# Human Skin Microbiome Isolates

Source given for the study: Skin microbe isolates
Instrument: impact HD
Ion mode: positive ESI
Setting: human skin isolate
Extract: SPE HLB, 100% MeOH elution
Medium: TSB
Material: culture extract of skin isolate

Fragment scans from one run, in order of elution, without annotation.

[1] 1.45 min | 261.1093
70.0306	14
91.0233	15
98.0297	15
107.0203	100
108.0239	8
113.0430	17
119.0219	15
120.0535	22
136.0506	87
154.0505	43
155.0578	28
170.0468	21
197.1098	8
261.1087	13

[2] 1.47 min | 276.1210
70.0307	6
84.0123	18
84.0482	6
103.0245	6
115.0238	4
120.0537	100
121.0580	5
130.0378	5
136.0494	5
146.0359	12
186.0716	13
188.0510	4
231.0969	18

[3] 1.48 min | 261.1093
70.0305	12
91.0231	13
98.0298	15
107.0202	100
113.0427	16
119.0217	17
120.0534	18
136.0505	94
147.0204	8
154.0505	43
155.0580	28
170.0470	20
188.0870	9
261.1088	14

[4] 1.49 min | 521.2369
136.0505	15
155.0579	7
233.1120	5
261.1089	100
262.1122	21

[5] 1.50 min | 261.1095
70.0306	12
91.0231	13
98.0300	17
107.0204	100
113.0431	15
119.0217	17
120.0535	13
136.0505	87
147.0202	8
154.0505	44
155.0579	26
170.0474	13
188.0874	8
261.1094	11

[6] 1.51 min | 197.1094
70.0306	51
72.0469	17
98.0299	25
100.0465	14
103.0251	7
107.0201	11
124.0853	46
126.0522	7
141.1144	16
153.0427	19
154.0506	100
155.0562	12
169.1123	36
197.1086	53

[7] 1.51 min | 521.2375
136.0507	15
155.0588	7
233.1126	6
261.1093	100
262.1123	20

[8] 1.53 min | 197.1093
70.0305	49
72.0466	11
98.0294	10
100.0458	15
107.0206	8
124.0858	40
137.0450	7
141.1132	19
152.0836	6
153.0426	17
154.0507	100
169.1120	27
180.0827	6
197.1091	44

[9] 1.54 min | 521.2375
136.0507	14
155.0586	7
233.1117	5
261.1093	100
262.1123	20

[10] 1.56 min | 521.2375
136.0504	14
155.0591	7
233.1126	5
261.1092	100
262.1120	19

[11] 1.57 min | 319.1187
182.0632	34
183.0692	7
195.0725	9
197.0525	7
198.0599	5
209.0544	7
211.0690	100
212.0718	14
223.0701	9
241.0813	17
247.0721	12
265.0836	10
301.1069	14
319.1177	22

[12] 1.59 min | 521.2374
136.0504	15
155.0580	8
233.1133	5
261.1095	100
262.1125	19

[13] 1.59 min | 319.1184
182.0635	35
183.0694	6
195.0720	11
197.0512	7
198.0586	5
209.0526	7
211.0684	100
212.0706	14
223.0694	5
241.0821	17
247.0708	11
265.0847	7
301.1058	15
319.1176	21

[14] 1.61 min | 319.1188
181.0555	6
182.0637	39
183.0683	8
195.0735	12
197.0510	6
198.0594	7
209.0525	8
211.0685	100
212.0728	13
241.0815	17
247.0723	11
265.0831	10
301.1064	14
319.1179	19

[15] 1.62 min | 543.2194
283.0933	100
284.0962	18
317.0710	6
335.0824	12
363.0756	5

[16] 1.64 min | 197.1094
70.0304	45
72.0464	16
98.0296	27
100.0460	13
111.9981	5
124.0855	49
137.0454	5
141.1142	15
153.0428	20
154.0505	100
155.0554	7
169.1115	32
180.0813	6
197.1091	45

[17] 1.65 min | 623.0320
289.9303	7
331.9438	12
351.9517	7
393.9638	22
413.9692	12
415.9668	14
455.9836	20
457.9792	6
475.9902	21
477.9857	36
540.0032	94
541.0084	9
558.0155	32
623.0316	100

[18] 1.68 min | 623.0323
289.9306	6
331.9440	10
351.9530	6
393.9642	20
413.9709	13
415.9653	12
455.9833	19
457.9794	6
475.9894	19
477.9840	35
540.0038	100
541.0056	9
558.0154	33
623.0312	88

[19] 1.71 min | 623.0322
289.9324	7
331.9433	12
351.9516	7
393.9637	22
413.9706	15
415.9668	11
455.9839	20
457.9793	7
475.9892	23
477.9850	37
540.0043	100
541.0074	11
558.0152	34
623.0313	95

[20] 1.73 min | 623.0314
289.9305	8
331.9434	9
351.9524	9
393.9644	24
413.9704	13
415.9658	12
455.9829	19
457.9793	7
475.9897	22
477.9853	39
540.0038	100
541.0070	11
558.0148	33
623.0312	98

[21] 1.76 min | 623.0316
289.9310	6
331.9445	11
351.9507	8
393.9641	22
413.9707	13
415.9654	13
455.9833	19
457.9807	6
475.9901	21
477.9850	39
540.0040	100
541.0052	9
558.0161	34
623.0314	91

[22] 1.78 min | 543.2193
155.0582	5
197.1093	4
283.0924	100
284.0960	19
317.0708	8
335.0811	16
363.0769	7

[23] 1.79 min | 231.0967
118.0381	6
130.0390	19
143.0486	48
144.0551	12
146.0361	10
154.0415	13
156.0573	13
157.0654	11
158.0736	100
159.0758	8
167.0503	7
168.0589	46
169.0638	7

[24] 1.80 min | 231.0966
118.0382	6
130.0393	19
143.0488	40
144.0554	13
146.0362	12
154.0418	14
156.0580	14
157.0655	13
158.0736	100
159.0767	7
168.0586	39
169.0627	7
188.0515	4

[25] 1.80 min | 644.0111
127.0608	34
129.0755	54
155.0578	45
189.0663	30
261.1102	65
280.0827	42
285.1456	53
286.1268	66
330.0684	30
383.1225	46
474.1981	41
641.3305	32
642.3221	29
644.0088	100

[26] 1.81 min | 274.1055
120.0546	8
130.0394	100
131.0423	9
132.0551	5
144.0561	6
146.0361	20
170.0395	6
188.0510	12

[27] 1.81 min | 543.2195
129.0765	5
155.0586	7
171.0548	4
197.1093	8
257.0918	4
261.1096	4
283.0926	100
284.0967	23
299.0551	5
317.0703	12
335.0818	20
345.0663	7
363.0757	10
541.2325	4

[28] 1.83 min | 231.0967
118.0385	6
130.0394	17
143.0488	45
144.0547	11
146.0356	10
154.0420	11
156.0576	10
157.0652	10
158.0737	100
159.0764	8
167.0508	4
168.0590	30

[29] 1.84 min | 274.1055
118.0379	8
120.0538	5
130.0394	100
131.0423	9
132.0547	10
144.0565	8
146.0362	21
157.0526	6
188.0515	12

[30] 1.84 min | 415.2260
70.0306	11
86.0655	6
110.0430	5
120.0556	6
127.0600	7
129.0760	13
144.0570	11
169.1128	16
183.1293	12
197.1109	12
219.0934	100
220.0959	16
223.0764	6
237.1049	25

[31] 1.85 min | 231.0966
118.0382	6
130.0393	16
143.0489	44
144.0556	12
146.0358	10
154.0418	12
156.0578	11
157.0649	11
158.0736	100
159.0770	7
167.0508	4
168.0587	27
169.0652	6

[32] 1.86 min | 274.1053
118.0375	10
120.0529	9
130.0392	100
131.0427	9
132.0548	8
144.0560	8
146.0359	28
157.0520	5
158.0613	5
170.0383	5
188.0506	14

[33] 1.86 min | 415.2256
70.0306	17
86.0639	12
110.0433	11
120.0540	10
129.0766	24
136.0502	9
143.0563	10
155.0593	10
169.1117	28
183.1284	14
197.1094	17
219.0935	100
220.0972	18
237.1056	19

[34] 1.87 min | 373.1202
84.0485	31
86.0641	21
127.0605	10
129.0762	94
130.0808	10
130.9755	100
132.0752	15
148.9885	77
155.0577	10
167.0012	32
176.9862	63
194.9972	23
197.1099	29
240.1160	12

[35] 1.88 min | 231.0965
118.0380	7
130.0389	21
143.0486	52
144.0555	11
146.0354	10
154.0420	11
156.0588	12
157.0648	12
158.0737	100
159.0768	5
167.0515	6
168.0585	36
169.0645	7
188.0509	8

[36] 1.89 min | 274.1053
118.0382	12
120.0535	7
130.0391	100
131.0421	9
132.0547	10
144.0559	8
146.0362	25
157.0533	9
158.0393	4
158.0599	5
170.0388	5
188.0515	7

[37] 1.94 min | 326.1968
70.0305	38
86.0646	6
98.0301	7
107.0200	17
110.0419	6
129.0771	8
130.9763	6
136.0497	31
183.1291	11
211.1255	9
221.0754	5
229.1381	100
230.1421	12
326.1962	9

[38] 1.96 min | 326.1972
70.0304	38
98.0299	11
107.0206	16
110.0423	8
120.0541	7
126.0298	6
129.0764	8
130.9760	8
136.0508	27
181.0764	6
183.1283	23
229.1384	100
230.1410	8
326.1976	8

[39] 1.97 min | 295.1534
91.0231	20
119.0215	20
136.0503	100
137.0539	6
175.0647	4
231.0966	13

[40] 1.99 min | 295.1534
91.0225	19
119.0223	20
136.0506	100
137.0535	8
231.0965	7

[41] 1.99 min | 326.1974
70.0304	36
98.0291	5
107.0205	11
110.0432	6
115.0583	7
120.0529	7
136.0505	20
181.0758	7
183.1292	22
195.0919	5
227.1192	5
229.1382	100
230.1405	11
326.1990	10

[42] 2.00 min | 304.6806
70.0307	59
84.0482	17
110.0433	13
111.9996	14
127.0602	49
129.0760	40
147.0885	43
155.0584	100
183.1278	31
197.1091	17
226.1381	16
244.1494	73
252.1180	17
302.1368	13

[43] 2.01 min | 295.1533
91.0230	22
119.0217	23
136.0505	100
137.0538	8
231.0960	8

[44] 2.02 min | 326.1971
70.0306	41
86.0649	6
98.0297	10
107.0212	14
110.0423	7
126.0275	8
129.0765	8
130.9758	5
136.0507	22
181.0756	6
183.1285	19
229.1380	100
230.1416	11
326.1960	12

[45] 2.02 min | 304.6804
70.0308	52
84.0485	27
86.0642	16
127.0603	59
129.0760	46
130.0609	18
147.0888	28
155.0589	100
183.1291	40
226.1382	16
240.1543	18
244.1496	67
245.1542	13
302.1377	13

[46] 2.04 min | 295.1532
91.0230	21
119.0220	20
136.0505	100
137.0542	7
231.0971	9

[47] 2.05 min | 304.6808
70.0302	51
84.0483	26
127.0603	46
129.0763	40
130.0605	21
147.0885	36
155.0585	97
156.0596	10
183.1287	36
226.1379	19
240.1546	9
244.1496	100
252.1208	18
302.1368	12

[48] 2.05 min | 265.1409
72.0461	35
84.0477	14
91.0225	11
103.0240	18
107.0197	13
110.0434	18
120.0534	100
130.9760	42
133.0373	23
146.0726	58
148.9882	25
166.0647	16
167.0007	14
192.0816	20

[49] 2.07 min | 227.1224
86.0280	63
114.0270	40
114.0636	34
125.0448	40
136.0858	37
137.0829	45
149.0834	23
153.1155	15
158.0729	14
163.1006	17
170.0468	33
181.0767	23
199.1245	27
227.1224	100

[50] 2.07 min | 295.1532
91.0228	19
119.0221	21
136.0505	100
137.0537	8
175.0663	4
231.0970	10

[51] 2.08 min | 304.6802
70.0306	53
84.0489	22
127.0604	62
129.0763	38
130.0602	26
147.0890	41
155.0581	100
156.0604	10
183.1286	38
226.1377	16
227.1230	9
240.1542	15
244.1501	98
252.1179	10

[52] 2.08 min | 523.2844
96.0503	27
136.0504	100
153.0789	32
155.0585	20
171.0556	18
183.1292	27
210.1053	31
238.1024	52
286.1647	17
295.1539	40
420.2549	39
495.2902	41
496.2923	17
523.2835	43

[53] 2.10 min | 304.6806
70.0305	50
84.0482	18
127.0604	51
129.0759	26
130.0598	17
147.0887	34
155.0587	100
156.0597	10
183.1290	37
226.1374	11
240.1544	12
244.1501	76
245.1532	9
252.1189	12

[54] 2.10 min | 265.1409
70.0302	9
72.0469	30
91.0239	10
103.0257	8
110.0430	7
120.0537	100
130.9760	21
133.0380	29
146.0727	46
148.9875	17
166.0636	9
167.0011	11
192.0827	10
197.0513	7

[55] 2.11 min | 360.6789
70.0308	27
84.0487	18
86.0648	23
110.0428	80
115.0582	13
116.0428	42
120.0530	13
127.0602	15
129.0761	100
155.0583	17
156.0548	19
169.1122	24
176.0984	16
226.1025	19

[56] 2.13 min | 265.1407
70.0302	11
72.0467	26
103.0241	10
110.0438	6
116.0430	9
120.0536	100
130.9758	13
133.0383	12
146.0719	44
148.9879	19
166.0639	13
176.9854	7
192.0819	15
197.0528	7

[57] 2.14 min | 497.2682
70.0303	34
127.0605	68
129.0756	30
155.0583	100
169.1122	23
171.0546	21
183.1296	20
189.0670	23
212.1213	27
226.1024	25
230.0974	82
244.1137	25
301.1418	24
497.2676	30

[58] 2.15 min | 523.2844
96.0505	16
129.0761	15
136.0508	100
153.0793	26
155.0591	17
183.1287	25
210.1059	26
238.1030	44
295.1528	54
420.2548	39
448.2491	17
495.2888	47
496.2911	19
523.2839	41

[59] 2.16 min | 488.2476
70.0306	26
115.0589	16
120.0535	52
127.0607	19
129.0766	29
147.0528	34
155.0581	17
171.0544	16
217.1162	41
244.1142	100
245.1137	41
259.1013	27
264.1171	18
341.1724	74

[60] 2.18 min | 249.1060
70.0312	5
84.0121	16
84.0489	7
103.0250	14
105.0406	100
110.0429	7
120.0534	6
122.0692	4
130.0237	6
234.0971	15

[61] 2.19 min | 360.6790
70.0308	32
84.0484	39
86.0652	36
110.0432	77
116.0426	44
120.0533	23
127.0600	21
129.0765	100
155.0585	20
156.0536	21
176.0975	16
226.1028	21
227.1221	16
244.1153	17

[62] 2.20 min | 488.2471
70.0308	31
120.0535	49
127.0601	19
129.0763	22
147.0531	29
155.0588	19
171.0554	18
217.1156	43
244.1142	100
245.1146	32
259.1006	50
341.1721	64
342.1754	18
488.2448	12

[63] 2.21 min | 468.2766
70.0300	35
84.0487	24
86.0646	33
127.0602	28
129.0762	76
130.0608	33
147.0894	43
155.0588	28
181.0767	91
193.0776	30
197.1103	28
209.0742	60
227.1217	24
468.2783	100

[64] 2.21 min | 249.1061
84.0121	14
84.0484	6
103.0249	9
105.0407	100
106.0450	4
110.0413	5
122.0693	5
129.0775	5
234.0965	14

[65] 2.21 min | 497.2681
70.0308	32
115.0588	22
127.0608	67
129.0764	32
155.0586	97
169.1110	25
171.0557	20
189.0669	20
212.1217	26
213.0690	19
230.0974	100
244.1143	20
301.1389	24
497.2679	24

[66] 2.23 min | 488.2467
70.0306	35
120.0535	48
127.0606	18
129.0764	28
143.0933	14
147.0530	31
155.0587	19
171.0551	18
217.1163	46
244.1140	100
245.1146	32
259.1010	32
341.1716	67
342.1747	23

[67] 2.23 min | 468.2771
70.0306	32
84.0485	22
86.0648	27
127.0603	36
129.0761	73
130.0602	25
136.0506	21
147.0890	44
155.0583	33
181.0767	99
193.0776	28
197.1092	22
209.0741	59
468.2769	100

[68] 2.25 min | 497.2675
70.0303	29
115.0591	23
127.0603	77
129.0763	30
155.0584	100
169.1119	21
171.0550	22
212.1208	33
213.0691	21
226.1018	23
230.0972	96
244.1131	21
301.1383	18
497.2695	18

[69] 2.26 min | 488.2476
70.0306	40
120.0537	57
127.0602	19
129.0766	27
147.0525	49
155.0589	19
171.0550	18
183.1294	22
217.1160	55
244.1139	100
245.1149	51
259.0998	21
341.1725	79
342.1747	32

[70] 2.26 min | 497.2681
70.0304	29
115.0586	16
127.0603	56
129.0763	25
155.0585	78
169.1116	18
171.0552	16
212.1218	18
226.1020	17
230.0971	100
244.1139	17
269.1458	13
301.1395	15
497.2693	16

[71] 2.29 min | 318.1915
72.0466	13
84.0489	5
86.0646	6
110.0427	4
114.0633	16
120.0539	4
129.0764	6
159.0901	100
160.0931	5

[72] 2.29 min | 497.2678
70.0306	21
115.0585	13
127.0607	55
129.0763	23
155.0584	82
156.0593	10
169.1124	14
171.0548	14
212.1221	12
213.0698	18
226.1014	11
230.0969	100
231.0995	14
244.1146	13

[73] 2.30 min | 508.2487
70.0308	15
86.0644	15
110.0430	100
127.0607	16
129.0761	18
155.0583	23
171.0549	17
213.1054	13
226.1024	12
227.0973	56
310.1663	12
391.2005	31
419.1983	19
508.2483	46

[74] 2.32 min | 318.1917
70.0302	4
72.0467	15
86.0644	6
87.0234	4
114.0633	15
129.0766	4
159.0901	100
160.0937	6

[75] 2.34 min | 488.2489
70.0306	43
104.0236	40
120.0534	51
147.0526	91
183.1291	88
201.0873	37
211.1265	33
217.1164	51
244.1142	100
245.1146	37
260.1461	33
341.1719	70
342.1751	60
357.2044	43

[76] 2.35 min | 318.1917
72.0465	12
86.0639	5
87.0233	4
114.0631	19
129.0772	4
159.0901	100
160.0930	6

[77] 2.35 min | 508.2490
70.0305	52
110.0426	54
115.0587	30
127.0604	68
129.0763	57
141.0781	29
143.0578	29
155.0587	100
169.1121	31
171.0553	51
183.1289	38
213.1061	34
226.1020	45
310.1653	37

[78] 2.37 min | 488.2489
70.0306	46
104.0238	48
120.0539	43
147.0526	97
183.1290	100
201.0871	38
211.1265	38
217.1160	37
229.0839	39
244.1140	85
260.1464	42
341.1728	54
342.1751	57
357.2042	49

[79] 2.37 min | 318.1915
72.0464	13
86.0645	5
87.0238	4
114.0634	15
159.0902	100
160.0931	6

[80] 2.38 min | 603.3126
70.0305	7
136.0507	9
147.0524	18
169.1119	15
197.1093	20
227.0865	5
233.1126	8
244.1140	100
245.1172	15
261.1096	6
360.1843	5
407.1858	10
504.2417	6
603.3121	22

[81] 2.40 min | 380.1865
70.0304	17
84.0123	15
130.0239	61
147.0528	35
183.1036	10
183.1293	15
213.0702	12
227.0966	11
244.1498	10
255.0941	19
272.1220	100
273.1243	14
315.1669	59
375.1733	38

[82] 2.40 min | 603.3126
70.0306	6
136.0506	9
147.0525	16
169.1120	14
197.1095	20
227.0865	6
233.1127	7
244.1139	100
245.1169	14
261.1093	5
360.1832	5
407.1864	10
504.2416	6
603.3121	24

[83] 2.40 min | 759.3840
129.0771	5
155.0587	6
171.0549	6
189.0675	5
244.1145	4
255.0943	6
272.1213	7
570.2696	9
586.2622	5
742.3565	10
743.3577	4
756.3713	5
757.3797	5
759.3836	100

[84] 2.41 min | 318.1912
70.0307	5
72.0466	14
84.0486	5
86.0646	8
110.0425	10
114.0633	17
120.0541	4
129.0758	4
159.0901	100
160.0937	7

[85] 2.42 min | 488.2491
70.0306	43
104.0235	52
120.0537	36
147.0524	100
183.1288	98
201.0870	39
211.1262	37
217.1160	33
229.0837	33
244.1139	70
260.1465	34
341.1723	52
342.1751	55
357.2039	43

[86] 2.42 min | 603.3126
70.0302	5
136.0504	9
147.0526	16
169.1121	13
197.1095	19
227.0863	5
233.1123	7
244.1138	100
245.1168	13
261.1092	6
360.1831	5
407.1861	10
504.2421	5
603.3121	23

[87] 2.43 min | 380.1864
70.0303	55
84.0488	36
110.0424	42
129.0767	87
130.0237	64
147.0518	41
155.0586	38
173.1067	38
183.1290	39
215.1220	41
244.1497	55
272.1219	100
315.1673	67
375.1730	45

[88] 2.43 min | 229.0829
115.0264	7
125.0445	34
130.0399	5
142.0405	6
143.0489	8
146.0361	5
153.0794	8
158.0737	18
168.0566	6
181.0766	71
182.0655	15
183.0712	100
184.0750	9
229.0808	8

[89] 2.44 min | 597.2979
70.0306	32
86.0282	25
115.0592	23
127.0604	100
129.0761	39
143.0573	23
155.0584	97
171.0553	40
189.0672	45
226.1011	40
244.1139	65
268.1164	25
510.2289	25
597.3028	52

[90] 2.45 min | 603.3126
70.0305	5
136.0505	10
147.0524	18
169.1118	14
197.1093	18
227.0863	6
233.1124	8
244.1139	100
245.1168	14
261.1090	6
360.1830	4
407.1859	9
504.2419	5
603.3124	20

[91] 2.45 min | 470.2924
70.0305	23
86.0644	20
127.0607	14
129.0764	20
130.0242	19
147.0524	63
171.0552	14
183.1288	100
184.1320	17
211.1263	65
212.1286	14
260.1462	27
357.2043	46
470.2917	22
